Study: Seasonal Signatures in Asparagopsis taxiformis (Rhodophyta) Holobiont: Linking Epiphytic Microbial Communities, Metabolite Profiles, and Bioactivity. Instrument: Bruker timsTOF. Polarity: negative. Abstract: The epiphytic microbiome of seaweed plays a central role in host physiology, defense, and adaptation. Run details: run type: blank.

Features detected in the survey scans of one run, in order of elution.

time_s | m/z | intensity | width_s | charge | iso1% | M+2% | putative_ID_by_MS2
678 | 672.2736 | 6.0e3 | 10 | 1 | 40 | - |
678 | 476.2758 | 3.7e3 | 11 | - | - | - |
678 | 641.1362 | 2.2e3 | 14 | - | - | - |
680 | 686.3085 | 1.8e5 | 10 | 1 | 30 | 6 |
680 | 700.3242 | 9.4e4 | 10 | 1 | 30 | 6 |
680 | 676.2788 | 1.3e4 | 11 | 1 | 31 | 36 |
680 | 640.3027 | 5.8e3 | 12 | 1 | 35 | - |
680 | 496.2819 | 3.5e3 | 11 | 1 | 38 | - |
680 | 405.0368 | 2.5e3 | 10 | - | - | - |
680 | 556.3013 | 2.4e3 | 11 | - | - | - |
680 | 391.0210 | 2.0e3 | 8 | - | - | - |
680 | 332.2958 | 1.8e3 | 8 | - | - | - |
681 | 626.5722 | 2.1e3 | 27 | - | - | - |
682 | 298.2397 | 2.2e3 | 6 | - | - | - |
688 | 662.5497 | 2.1e3 | 24 | - | - | - |
693 | 234.9209 | 2.1e3 | 23 | - | - | - |
695 | 236.9162 | 2.4e4 | 21 | - | - | - |
695 | 237.9158 | 4.0e3 | 19 | - | - | - |
695 | 841.6038 | 2.3e3 | 45 | - | - | - |
695 | 239.9117 | 2.1e3 | 19 | - | - | - |
696 | 238.9122 | 1.4e4 | 21 | - | - | - |
696 | 154.9474 | 3.7e3 | 22 | - | - | - |
696 | 376.8556 | 2.3e3 | 17 | - | - | - |
697 | 156.9434 | 2.2e3 | 18 | - | - | - |
697 | 174.9536 | 2.2e3 | 24 | - | - | - |
697 | 813.5729 | 2.0e3 | 22 | - | - | - |
699 | 176.9495 | 3.4e3 | 22 | - | - | - |
699 | 298.8790 | 3.0e3 | 14 | - | - | - |
699 | 256.8478 | 1.7e3 | 13 | - | - | - |
700 | 118.9249 | 1.6e4 | 13 | - | - | - |
700 | 122.9695 | 1.6e4 | 10 | - | - | - |
700 | 200.8930 | 1.3e4 | 12 | - | - | - |
700 | 318.8853 | 6.1e3 | 13 | - | - | - |
700 | 240.9080 | 4.4e3 | 18 | - | - | - |
700 | 172.9580 | 4.1e3 | 24 | - | - | - |
700 | 174.8873 | 3.8e3 | 17 | - | - | - |
700 | 378.8518 | 2.4e3 | 16 | - | - | - |
700 | 380.8473 | 2.0e3 | 8 | - | - | - |
700 | 119.9242 | 1.8e3 | 6 | - | - | - |
701 | 276.8749 | 2.8e4 | 17 | - | - | - |
701 | 178.9450 | 8.4e3 | 13 | - | - | - |
701 | 180.9408 | 6.2e3 | 12 | - | - | - |
701 | 198.8974 | 6.1e3 | 35 | - | - | - |
701 | 320.8812 | 3.8e3 | 11 | - | - | - |
701 | 416.8141 | 3.6e3 | 13 | - | - | - |
701 | 100.9679 | 3.1e3 | 16 | - | - | - |
701 | 216.8540 | 2.6e3 | 36 | - | - | - |
701 | 201.8929 | 2.6e3 | 13 | - | - | - |
701 | 382.8415 | 1.8e3 | 10 | - | - | - |
701 | 420.9707 | 1.7e3 | 7 | - | - | - |
703 | 134.8947 | 5.9e4 | 19 | - | - | - |
703 | 136.8918 | 2.1e4 | 16 | - | - | - |
703 | 277.8747 | 7.2e3 | 15 | - | - | - |
703 | 278.8714 | 6.7e3 | 13 | - | - | - |
703 | 132.9001 | 3.4e3 | 16 | - | - | - |
703 | 300.8747 | 2.4e3 | 12 | - | - | - |
703 | 137.8919 | 2.3e3 | 14 | - | - | - |
703 | 418.8106 | 2.2e3 | 9 | - | - | - |
703 | 160.9347 | 1.7e3 | 11 | - | - | - |
703 | 511.1817 | 1.7e3 | 10 | - | - | - |
704 | 135.8949 | 6.6e3 | 20 | - | - | - |
704 | 356.8483 | 2.4e3 | 20 | - | - | - |
704 | 436.8206 | 2.1e3 | 11 | - | - | - |
705 | 158.9388 | 4.1e3 | 16 | - | - | - |
705 | 354.8544 | 3.9e3 | 22 | - | - | - |
706 | 226.8303 | 3.6e3 | 32 | - | - | - |
708 | 274.8798 | 4.2e3 | 12 | - | - | - |
708 | 196.8693 | 1.8e3 | 14 | - | - | - |
710 | 196.9023 | 5.4e3 | 61 | - | - | - |
711 | 288.8883 | 1.6e3 | 15 | - | - | - |
712 | 119.9469 | 1.7e3 | 9 | - | - | - |
713 | 246.8984 | 5.4e3 | 18 | - | - | - |
713 | 286.8909 | 4.5e3 | 18 | - | - | - |
713 | 180.9265 | 2.2e3 | 25 | - | - | - |
716 | 352.8613 | 6.4e3 | 21 | - | - | - |
716 | 118.9518 | 4.3e3 | 19 | - | - | - |
716 | 392.8552 | 3.8e3 | 23 | - | - | - |
716 | 458.8276 | 3.1e3 | 33 | - | - | - |
716 | 116.9725 | 2.2e3 | 32 | - | - | - |
716 | 248.8955 | 2.0e3 | 12 | - | - | - |
716 | 156.9212 | 1.9e3 | 53 | - | - | - |
717 | 394.8527 | 1.6e3 | 24 | - | - | - |
721 | 498.8194 | 1.7e3 | 12 | - | - | - |
722 | 240.8709 | 2.7e3 | 17 | - | - | - |
723 | 194.9061 | 3.9e4 | 63 | - | - | - |
723 | 178.9030 | 3.3e3 | 55 | - | - | - |
723 | 237.8712 | 1.7e3 | 11 | - | - | - |
723 | 840.6994 | 1.6e3 | 23 | - | - | - |
725 | 350.8399 | 3.3e3 | 45 | - | - | - |
725 | 162.8935 | 2.1e3 | 21 | - | - | - |
726 | 195.9062 | 6.8e3 | 55 | - | - | - |
726 | 246.9430 | 2.4e3 | 53 | - | - | - |
726 | 192.9116 | 2.2e3 | 76 | - | - | - |
726 | 134.9732 | 2.2e3 | 68 | - | - | - |
726 | 238.8705 | 2.0e3 | 15 | - | - | - |
727 | 456.8041 | 3.1e3 | 33 | - | - | - |
727 | 401.8711 | 3.0e3 | 30 | - | - | - |
727 | 620.7854 | 2.0e3 | 23 | - | - | - |
728 | 284.8678 | 3.3e3 | 46 | - | - | - |
729 | 612.7977 | 1.0e4 | 27 | - | - | - |
729 | 244.8752 | 5.6e3 | 52 | - | - | - |
729 | 546.8252 | 5.1e3 | 30 | - | - | - |
729 | 138.9106 | 3.3e3 | 60 | - | - | - |
729 | 408.8560 | 2.9e3 | 33 | - | - | - |
729 | 355.8740 | 1.8e3 | 26 | - | - | - |
730 | 506.8327 | 1.0e4 | 33 | - | - | - |
730 | 579.8125 | 3.8e3 | 23 | 1 | 50 | - |
730 | 930.6896 | 2.0e3 | 24 | - | - | - |
730 | 540.8209 | 2.0e3 | 44 | - | - | - |
730 | 373.8853 | 1.9e3 | 35 | - | - | - |
730 | 184.9681 | 1.7e3 | 31 | - | - | - |
730 | 652.7896 | 1.7e3 | 18 | - | - | - |
731 | 334.8967 | 3.0e4 | 42 | 1 | 5 | - |
731 | 824.7254 | 5.1e3 | 26 | - | - | - |
731 | 176.8955 | 4.6e3 | 66 | - | - | - |
731 | 375.8556 | 3.3e3 | 28 | - | - | - |
731 | 416.8996 | 3.1e3 | 39 | - | - | - |
731 | 384.8768 | 3.1e3 | 31 | - | - | - |
731 | 665.7802 | 2.8e3 | 21 | - | - | - |
731 | 640.7820 | 2.4e3 | 34 | 1 | 66 | - |
731 | 204.9709 | 1.9e3 | 132 | - | - | - |
731 | 587.7993 | 1.8e3 | 19 | - | - | - |
732 | 347.8869 | 8.1e3 | 28 | - | - | - |
732 | 416.8423 | 5.2e3 | 40 | - | - | - |
732 | 718.7614 | 4.7e3 | 25 | - | - | - |
732 | 350.8704 | 4.0e3 | 51 | - | - | - |
732 | 310.8781 | 3.4e3 | 60 | - | - | - |
732 | 632.7949 | 3.1e3 | 23 | - | - | - |
732 | 628.7712 | 2.3e3 | 30 | - | - | - |
732 | 428.8373 | 2.2e3 | 31 | - | - | - |
732 | 395.8514 | 2.2e3 | 28 | - | - | - |
732 | 482.8713 | 2.1e3 | 27 | - | - | - |
733 | 206.9502 | 1.5e4 | 60 | - | - | - |
733 | 312.9146 | 1.1e4 | 48 | - | - | - |
733 | 693.7635 | 1.9e3 | 11 | - | - | - |
733 | 771.7443 | 1.6e3 | 12 | - | - | - |
734 | 400.8685 | 3.5e4 | 34 | - | - | - |
734 | 228.9321 | 2.2e4 | 52 | - | - | - |
734 | 294.9042 | 2.1e4 | 44 | - | - | - |
734 | 440.8609 | 1.6e4 | 34 | - | - | - |
734 | 272.8837 | 5.3e3 | 85 | - | - | - |
734 | 162.9602 | 4.3e3 | 51 | - | - | - |
734 | 685.7771 | 2.4e3 | 18 | - | - | - |
735 | 367.8830 | 7.7e3 | 23 | - | - | - |
735 | 140.9783 | 4.0e3 | 54 | - | - | - |
735 | 375.8698 | 2.6e3 | 30 | - | - | - |
735 | 559.8158 | 2.6e3 | 26 | - | - | - |
736 | 188.9396 | 3.1e4 | 55 | - | - | - |
736 | 310.9353 | 2.8e3 | 59 | - | - | - |
736 | 522.8066 | 2.6e3 | 37 | - | - | - |
737 | 144.9756 | 1.2e4 | 58 | - | - | - |
737 | 376.9070 | 3.7e3 | 42 | - | - | - |
737 | 390.8320 | 2.8e3 | 42 | - | - | - |
737 | 562.8003 | 2.2e3 | 38 | - | - | - |
738 | 456.8350 | 3.3e3 | 38 | - | - | - |
738 | 270.9427 | 2.5e3 | 71 | - | - | - |
738 | 166.9576 | 1.9e3 | 47 | - | - | - |
738 | 364.8766 | 1.7e3 | 33 | - | - | - |
738 | 474.8489 | 1.7e3 | 43 | - | - | - |
739 | 368.8844 | 1.9e3 | 54 | - | - | - |
742 | 100.9858 | 1.0e4 | 59 | - | - | - |
742 | 434.8546 | 3.2e3 | 59 | - | - | - |
743 | 417.8614 | 2.6e3 | 45 | - | - | - |
746 | 370.8730 | 2.1e3 | 59 | - | - | - |
748 | 264.9086 | 2.5e3 | 76 | - | - | - |
748 | 436.8433 | 2.2e3 | 47 | - | - | - |
752 | 224.9162 | 1.9e3 | 69 | - | - | - |
753 | 330.8803 | 1.7e3 | 43 | - | - | - |
754 | 142.9963 | 1.8e3 | 82 | - | - | - |
785 | 154.9475 | 1.7e3 | 58 | - | - | - |
797 | 217.0034 | 2.9e3 | 48 | - | - | - |
802 | 141.0170 | 5.2e3 | 127 | - | - | - |
811 | 344.8782 | 2.1e3 | 23 | - | - | - |
811 | 417.8577 | 1.9e3 | 25 | - | - | - |
812 | 328.8804 | 4.2e3 | 54 | - | - | - |
813 | 222.9152 | 4.4e3 | 64 | - | - | - |
813 | 364.8749 | 1.8e3 | 23 | - | - | - |
815 | 311.8926 | 2.0e3 | 9 | - | - | - |
816 | 394.8514 | 3.8e3 | 62 | - | - | - |
816 | 156.9435 | 1.8e3 | 47 | - | - | - |
816 | 416.9001 | 1.7e3 | 27 | - | - | - |
816 | 347.8868 | 1.7e3 | 9 | - | - | - |
816 | 306.8979 | 1.6e3 | 39 | - | - | - |
817 | 500.8156 | 1.9e3 | 47 | - | - | - |
819 | 244.9060 | 3.6e3 | 47 | - | - | - |
819 | 291.8964 | 1.8e3 | 19 | - | - | - |
820 | 144.9649 | 4.3e3 | 13 | - | - | - |
820 | 456.8350 | 2.1e3 | 42 | - | - | - |
821 | 440.8609 | 4.9e3 | 37 | - | - | - |
821 | 299.0447 | 3.5e3 | 14 | - | - | - |
823 | 301.0523 | 4.2e3 | 10 | - | - | - |
823 | 407.0168 | 2.4e3 | 12 | - | - | - |
823 | 512.9810 | 2.1e3 | 9 | - | - | - |
823 | 246.9428 | 1.8e3 | 31 | - | - | - |
824 | 239.0779 | 3.7e4 | 10 | 1 | 15 | 8 |
824 | 261.0599 | 8.9e3 | 10 | - | - | - |
824 | 221.0674 | 5.8e3 | 11 | - | - | - |
824 | 339.0038 | 2.2e3 | 9 | - | - | - |
824 | 341.0447 | 2.0e3 | 9 | - | - | - |
824 | 343.0629 | 1.9e3 | 6 | - | - | - |
824 | 447.0090 | 1.8e3 | 7 | - | - | - |
825 | 293.1764 | 5.8e4 | 6 | 1 | 19 | - | C17H25O4-
825 | 236.1059 | 1.6e4 | 6 | - | - | - |
825 | 221.1549 | 1.0e4 | 6 | - | - | - |
825 | 220.1471 | 6.4e3 | 7 | - | - | - |
825 | 315.1579 | 4.5e3 | 6 | - | - | - |
825 | 355.1510 | 2.2e3 | 5 | - | - | - |
825 | 472.9887 | 1.7e3 | 6 | - | - | - |
829 | 204.9134 | 3.9e3 | 43 | - | - | - |
829 | 140.9782 | 3.7e3 | 43 | - | - | - |
831 | 288.8876 | 2.5e3 | 68 | - | - | - |
831 | 166.9576 | 1.9e3 | 45 | - | - | - |
833 | 244.8751 | 4.3e3 | 43 | - | - | - |
833 | 284.8678 | 2.2e3 | 46 | - | - | - |
833 | 350.8396 | 1.9e3 | 37 | - | - | - |
834 | 209.1548 | 2.6e3 | 5 | - | - | - |
835 | 277.1843 | 7.4e3 | 7 | - | - | - |
836 | 235.1215 | 1.3e4 | 6 | - | - | - |
837 | 221.1545 | 9.0e3 | 6 | - | - | - |
837 | 292.1920 | 5.9e3 | 5 | - | - | - |
837 | 392.8550 | 1.9e3 | 24 | - | - | - |
838 | 291.1998 | 6.2e3 | 6 | - | - | - |
838 | 206.1554 | 3.0e3 | 4 | - | - | - |
840 | 311.1692 | 3.4e3 | 6 | - | - | - |
842 | 305.2157 | 3.8e3 | 6 | - | - | - |
843 | 118.9519 | 1.8e3 | 45 | - | - | - |
844 | 325.1844 | 3.9e3 | 5 | - | - | - |
848 | 339.2003 | 3.5e3 | 7 | - | - | - |
849 | 274.1819 | 2.0e3 | 5 | - | - | - |
853 | 473.2825 | 3.1e3 | 6 | - | - | - |
858 | 199.1706 | 3.1e3 | 8 | - | - | - |
859 | 429.2134 | 1.9e3 | 52 | - | - | - |
860 | 419.1512 | 2.5e3 | 22 | - | - | - |
860 | 343.2678 | 1.7e3 | 28 | - | - | - |
861 | 443.1417 | 2.1e3 | 40 | - | - | - |
862 | 365.1642 | 9.6e3 | 32 | 1 | 35 | - |
862 | 468.2890 | 2.1e3 | 29 | - | - | - |
862 | 813.5728 | 1.8e3 | 28 | - | - | - |
863 | 174.8873 | 1.6e3 | 29 | - | - | - |
864 | 719.3180 | 2.0e3 | 34 | - | - | - |
865 | 533.3519 | 3.2e3 | 34 | 1 | 45 | - |
865 | 100.9336 | 2.3e3 | 27 | - | - | - |
865 | 225.1864 | 2.3e3 | 5 | - | - | - |
865 | 221.0673 | 1.6e3 | 43 | - | - | - |
866 | 305.1977 | 2.4e4 | 36 | 1 | 25 | 9 |
866 | 375.2938 | 2.4e3 | 30 | - | - | - |
866 | 641.5728 | 2.4e3 | 31 | - | - | - |
867 | 407.2655 | 2.7e4 | 37 | - | - | - |
867 | 330.2910 | 4.6e3 | 38 | - | - | - |
867 | 529.4629 | 2.4e3 | 27 | - | - | - |
868 | 443.2422 | 1.1e4 | 26 | - | - | - |
868 | 473.3854 | 1.1e4 | 31 | 1 | 40 | 14 |
868 | 718.3147 | 5.9e3 | 39 | - | - | - |
868 | 445.2396 | 5.1e3 | 25 | - | - | - |
868 | 409.2650 | 2.8e3 | 36 | - | - | - |
868 | 519.3912 | 2.6e3 | 24 | - | - | - |
868 | 679.5479 | 1.8e3 | 26 | - | - | - |
868 | 587.3392 | 1.8e3 | 14 | - | - | - |
869 | 389.3093 | 1.3e4 | 34 | - | - | - |
869 | 533.4063 | 6.0e3 | 32 | 1 | 43 | - |
869 | 511.3601 | 4.1e3 | 23 | - | - | - |
869 | 815.5878 | 3.2e3 | 37 | - | - | - |
869 | 312.2911 | 2.3e3 | 45 | - | - | - |
869 | 469.2386 | 1.8e3 | 42 | - | - | - |
869 | 755.5671 | 1.7e3 | 34 | - | - | - |
869 | 213.1861 | 1.7e3 | 6 | - | - | - |
869 | 449.2942 | 1.6e3 | 22 | - | - | - |
870 | 329.2884 | 1.7e4 | 41 | - | - | - |
870 | 408.2678 | 8.3e3 | 37 | - | - | - |
870 | 510.3643 | 3.7e3 | 25 | - | - | - |
870 | 677.5496 | 3.3e3 | 27 | - | - | - |
870 | 429.2473 | 3.1e3 | 46 | - | - | - |
870 | 467.2307 | 2.6e3 | 32 | - | - | - |
870 | 841.6038 | 2.2e3 | 39 | - | - | - |
870 | 453.2706 | 2.0e3 | 25 | - | - | - |
871 | 467.2867 | 6.1e3 | 34 | - | - | - |
871 | 642.5350 | 3.0e3 | 29 | - | - | - |
872 | 390.3121 | 4.1e3 | 36 | - | - | - |
872 | 172.9581 | 2.8e3 | 42 | - | - | - |
872 | 136.8919 | 2.2e3 | 48 | - | - | - |
873 | 509.3619 | 8.4e3 | 27 | - | - | - |
873 | 701.5938 | 2.4e3 | 31 | - | - | - |
873 | 284.2597 | 2.2e3 | 35 | - | - | - |
873 | 606.5578 | 2.0e3 | 47 | - | - | - |
874 | 690.2834 | 6.6e3 | 27 | 1 | 34 | - |
874 | 134.8947 | 5.6e3 | 49 | - | - | - |
874 | 446.2417 | 1.6e3 | 23 | - | - | - |
874 | 299.0449 | 1.6e3 | 13 | - | - | - |
875 | 444.2443 | 3.5e3 | 27 | - | - | - |
875 | 465.2240 | 1.9e3 | 32 | - | - | - |
875 | 678.5526 | 1.8e3 | 21 | - | - | - |
875 | 791.5419 | 1.6e3 | 22 | - | - | - |
877 | 156.9550 | 2.1e3 | 47 | - | - | - |
877 | 172.8431 | 2.0e3 | 79 | - | - | - |
878 | 205.1599 | 4.1e4 | 7 | 1 | 15 | - |
878 | 239.2020 | 3.3e3 | 7 | - | - | - |
878 | 700.3233 | 2.2e3 | 32 | - | - | - |
883 | 240.0791 | 1.6e3 | 41 | - | - | - |
884 | 227.2019 | 1.9e4 | 6 | 1 | 14 | - |
